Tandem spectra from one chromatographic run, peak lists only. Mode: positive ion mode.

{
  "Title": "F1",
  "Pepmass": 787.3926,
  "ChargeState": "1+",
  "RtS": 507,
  "moz": [87.0444,89.0601,91.0579,95.0162,103.0756,104.0790,133.0857,147.0473,147.1013,155.0701,173.0809,184.0757,309.2787,787.3928],
  "abundance": [179,493,174,289,3606,249,329,278,742,559,201,191,203,10000]
}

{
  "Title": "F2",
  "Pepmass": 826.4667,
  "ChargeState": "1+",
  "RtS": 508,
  "moz": [87.0445,89.0601,91.0578,103.0757,104.0789,133.0859,147.0471,147.1014,193.0969,225.0426,226.0428,227.0217,309.2783,826.4631],
  "abundance": [449,1270,845,10000,510,788,927,2773,427,2812,536,446,1393,551]
}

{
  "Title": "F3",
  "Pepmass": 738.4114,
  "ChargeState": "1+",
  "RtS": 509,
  "moz": [89.0601,91.0577,103.0756,104.0789,115.0754,133.0858,147.0470,147.1013,191.0730,225.0425,226.0428,227.0219,237.0786,738.4104],
  "abundance": [689,496,10000,492,372,432,1160,2556,438,2668,499,428,805,654]
}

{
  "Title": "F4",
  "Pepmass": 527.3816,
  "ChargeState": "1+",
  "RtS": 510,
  "moz": [89.0611,95.0171,103.0756,147.0487,147.1014,383.3027,384.3081,427.2109,427.2387,427.2924,428.2959,429.3069,527.3811],
  "abundance": [453,211,1788,342,410,1791,624,341,350,9341,2966,230,10000]
}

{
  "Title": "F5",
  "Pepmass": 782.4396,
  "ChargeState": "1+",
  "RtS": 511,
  "moz": [89.0601,91.0578,103.0756,104.0790,133.0858,147.0470,147.1014,191.0730,225.0426,226.0434,227.0220,237.0786,309.2782,782.4384],
  "abundance": [995,770,10000,455,642,950,2439,417,2712,519,414,581,677,497]
}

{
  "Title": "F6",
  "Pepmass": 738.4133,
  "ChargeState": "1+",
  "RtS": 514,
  "moz": [89.0602,91.0578,95.0163,103.0757,104.0790,115.0756,133.0859,147.0471,147.1014,191.0731,225.0426,226.0429,237.0789,738.4119],
  "abundance": [867,784,366,10000,508,390,503,1072,2208,449,2488,486,751,514]
}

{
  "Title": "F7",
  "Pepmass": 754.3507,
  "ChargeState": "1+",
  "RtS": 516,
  "moz": [89.0602,91.0578,103.0757,147.1014,268.9779,285.0092,286.0094,303.0199,309.2782,310.2816,355.0694,356.0699,357.0675,373.0800],
  "abundance": [1050,4827,6138,1633,911,4646,1127,891,4292,1011,10000,3796,1254,1597]
}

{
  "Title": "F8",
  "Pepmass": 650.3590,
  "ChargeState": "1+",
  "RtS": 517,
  "moz": [89.0601,91.0578,103.0757,104.0789,147.0472,147.1014,181.0709,207.0864,225.0426,226.0428,237.0789,251.1126,255.0894,281.1051],
  "abundance": [440,494,10000,481,394,2437,438,629,2008,329,1293,342,461,437]
}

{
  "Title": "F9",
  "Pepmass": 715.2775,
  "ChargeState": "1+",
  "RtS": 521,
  "moz": [87.0443,89.0602,91.0578,95.0163,103.0757,104.0789,133.0860,147.0470,147.1014,225.0422,299.0610,309.2781,433.2424,715.2838],
  "abundance": [348,1025,581,621,7152,423,560,704,1493,342,481,337,368,10000]
}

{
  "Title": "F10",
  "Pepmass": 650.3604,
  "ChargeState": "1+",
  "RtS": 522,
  "moz": [89.0602,91.0579,103.0757,104.0791,147.0472,147.1015,207.0864,225.0427,226.0434,237.0790,255.0893,281.1053,309.2785,310.2820],
  "abundance": [673,950,10000,491,581,2422,520,1805,388,1009,411,433,1466,630]
}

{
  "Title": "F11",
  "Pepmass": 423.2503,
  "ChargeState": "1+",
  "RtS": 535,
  "moz": [116.9721,158.9948,173.0107,174.9901,177.0079,189.0055,191.0237,203.0211,341.1985,359.2087,360.2126,361.2044,377.2196,395.2304],
  "abundance": [2610,2712,5146,7632,5054,8096,2300,3491,2961,10000,2437,2917,7041,2347]
}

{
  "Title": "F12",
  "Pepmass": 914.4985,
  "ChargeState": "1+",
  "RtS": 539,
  "moz": [87.0445,89.0601,91.0578,95.0163,103.0757,104.0801,133.0875,147.0471,147.1014,225.0424,237.0789,270.3152,299.0614,309.2839],
  "abundance": [283,861,391,446,10000,452,494,587,2416,414,302,612,1077,372]
}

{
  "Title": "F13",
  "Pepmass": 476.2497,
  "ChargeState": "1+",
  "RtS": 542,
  "moz": [90.9780,103.0766,155.0702,173.0806,200.2374,217.1103,251.0506,297.2831,307.1146,311.2996,363.1781,389.1874,433.2064,434.2094],
  "abundance": [1394,1600,10000,2258,3718,2622,1460,538,1019,1501,1151,1365,9575,2159]
}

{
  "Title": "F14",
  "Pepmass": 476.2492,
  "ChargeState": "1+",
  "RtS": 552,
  "moz": [83.0501,90.9777,103.0763,111.0453,129.0554,155.0701,156.0754,173.0804,200.2369,201.2434,217.1100,389.1868,433.2060,434.2098],
  "abundance": [321,275,389,1094,366,10000,909,1438,4351,1103,1687,886,8496,2423]
}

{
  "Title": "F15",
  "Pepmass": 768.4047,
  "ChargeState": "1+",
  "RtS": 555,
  "moz": [89.0601,103.0757,104.0790,147.0471,147.1014,149.0446,167.0553,191.0732,207.0865,225.0425,237.0788,299.0612,300.0619,311.0971],
  "abundance": [509,10000,510,833,2610,418,1310,410,364,473,646,1371,363,475]
}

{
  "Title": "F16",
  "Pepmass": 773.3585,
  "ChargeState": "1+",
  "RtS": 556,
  "moz": [87.0446,89.0601,91.0578,95.0163,103.0757,104.0789,133.0859,147.0470,147.1014,167.0551,225.0424,299.0615,491.2805,773.3605],
  "abundance": [242,744,467,563,6074,308,410,510,1183,263,308,313,407,10000]
}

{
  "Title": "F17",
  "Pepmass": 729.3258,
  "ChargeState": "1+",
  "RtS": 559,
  "moz": [87.0445,89.0602,91.0587,95.0163,103.0757,104.0791,133.0860,145.0677,147.0470,147.1015,225.0430,309.2834,447.2566,729.3334],
  "abundance": [253,939,319,483,5063,341,486,206,481,1093,210,176,344,10000]
}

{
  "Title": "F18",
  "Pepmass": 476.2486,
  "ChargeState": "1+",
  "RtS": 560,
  "moz": [83.0503,111.0456,127.0765,129.0561,155.0701,156.0754,173.0809,200.2370,201.2436,217.1073,345.1587,389.1870,433.2061,434.2099],
  "abundance": [405,1394,359,302,10000,1251,2233,6289,1296,1949,332,1479,7632,2578]
}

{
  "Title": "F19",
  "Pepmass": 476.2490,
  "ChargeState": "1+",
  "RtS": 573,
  "moz": [85.0770,111.0455,127.0764,129.0560,155.0701,156.0753,173.0807,174.0858,200.2369,201.2407,217.1103,389.1867,433.2061,434.2086],
  "abundance": [265,1099,290,285,9019,848,2893,264,9028,1932,2267,1405,10000,2109]
}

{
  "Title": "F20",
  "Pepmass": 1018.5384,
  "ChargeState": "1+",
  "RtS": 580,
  "moz": [87.0445,89.0601,91.0578,95.0172,103.0756,104.0791,117.0913,133.0859,147.0470,147.1014,167.0552,225.0424,239.0946,299.0606],
  "abundance": [483,1425,479,496,10000,499,438,667,782,2499,653,427,1661,1089]
}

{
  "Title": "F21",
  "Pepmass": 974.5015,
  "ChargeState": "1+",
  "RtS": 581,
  "moz": [87.0446,89.0601,91.0579,95.0163,103.0757,104.0789,133.0859,147.0489,147.1014,167.0554,191.0732,225.0426,239.0947,299.0616],
  "abundance": [456,1052,587,468,10000,507,579,876,2515,834,416,414,1688,1051]
}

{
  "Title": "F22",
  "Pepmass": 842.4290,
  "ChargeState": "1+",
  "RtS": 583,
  "moz": [89.0601,91.0578,95.0163,103.0757,104.0790,147.0471,147.1014,167.0553,191.0733,207.0866,225.0431,237.0789,239.0947,299.0614],
  "abundance": [651,565,510,10000,505,822,2249,646,406,364,422,638,1373,1013]
}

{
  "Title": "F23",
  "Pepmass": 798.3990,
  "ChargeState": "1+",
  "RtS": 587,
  "moz": [89.0602,91.0578,95.0173,103.0757,104.0789,133.0875,147.0470,147.1014,167.0576,207.0869,225.0426,237.0790,239.0946,299.0610],
  "abundance": [673,640,486,10000,584,399,630,2202,509,372,457,512,1035,842]
}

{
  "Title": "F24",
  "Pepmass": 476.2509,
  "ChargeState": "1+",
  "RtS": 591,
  "moz": [83.0500,98.9852,111.0450,127.0765,130.1605,155.0702,156.0756,173.0812,200.2371,201.2406,217.1100,389.1881,433.2064,434.2106],
  "abundance": [310,296,356,263,259,6924,623,1633,10000,2460,1415,924,5693,1351]
}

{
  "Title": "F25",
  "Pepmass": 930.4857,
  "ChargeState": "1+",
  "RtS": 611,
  "moz": [87.0445,89.0600,91.0578,95.0163,103.0757,104.0790,117.0910,133.0859,147.0471,147.1014,167.0554,225.0429,270.3153,299.0616],
  "abundance": [364,1038,566,690,10000,660,362,535,820,1998,379,581,695,402]
}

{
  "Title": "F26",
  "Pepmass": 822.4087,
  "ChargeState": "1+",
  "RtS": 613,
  "moz": [87.0454,89.0601,91.0578,95.0164,103.0757,104.0801,133.0876,147.0486,147.1014,167.0572,200.2373,225.0465,299.0668,447.3545],
  "abundance": [391,1000,562,612,10000,654,497,520,2067,406,1208,447,385,366]
}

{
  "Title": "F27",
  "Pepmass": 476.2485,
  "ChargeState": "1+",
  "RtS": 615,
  "moz": [83.0503,111.0456,130.1605,155.0701,156.0756,173.0833,200.2371,201.2434,217.1080,389.1869,433.2070,434.2091],
  "abundance": [262,889,230,6782,765,1307,10000,2094,1044,750,5493,1481]
}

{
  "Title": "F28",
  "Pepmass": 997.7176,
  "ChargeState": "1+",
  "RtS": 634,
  "moz": [89.0602,91.0587,95.0163,103.0757,133.0859,147.0491,147.1015,167.0575,225.0459,255.2318,269.2473,299.0656,447.3552,997.7149],
  "abundance": [1192,547,627,9102,634,537,1962,365,394,1214,1143,378,404,10000]
}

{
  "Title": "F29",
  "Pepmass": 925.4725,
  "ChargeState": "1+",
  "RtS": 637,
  "moz": [87.0453,89.0602,91.0579,95.0164,103.0757,104.0800,117.0924,133.0861,147.0472,147.1013,167.0576,225.0426,299.0609,309.2847],
  "abundance": [351,1168,598,702,10000,400,353,620,647,1896,531,514,606,342]
}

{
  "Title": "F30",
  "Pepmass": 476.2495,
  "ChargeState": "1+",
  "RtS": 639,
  "moz": [103.0765,111.0454,129.0557,155.0701,156.0756,173.0830,200.2371,201.2404,217.1067,345.1603,389.1798,392.4061,433.2065,434.2084],
  "abundance": [217,1010,231,9141,803,2164,10000,2050,1672,383,1553,216,6689,1832]
}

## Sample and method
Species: Homo sapiens
MS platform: Q Exactive
Study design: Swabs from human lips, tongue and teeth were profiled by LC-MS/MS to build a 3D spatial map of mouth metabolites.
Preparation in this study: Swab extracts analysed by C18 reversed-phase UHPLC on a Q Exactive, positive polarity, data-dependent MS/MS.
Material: mouth swab
Method: C18 RP-UHPLC, Q Exactive, positive mode
Title: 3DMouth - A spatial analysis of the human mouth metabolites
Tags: Human, Swab, Mouth, Teeth
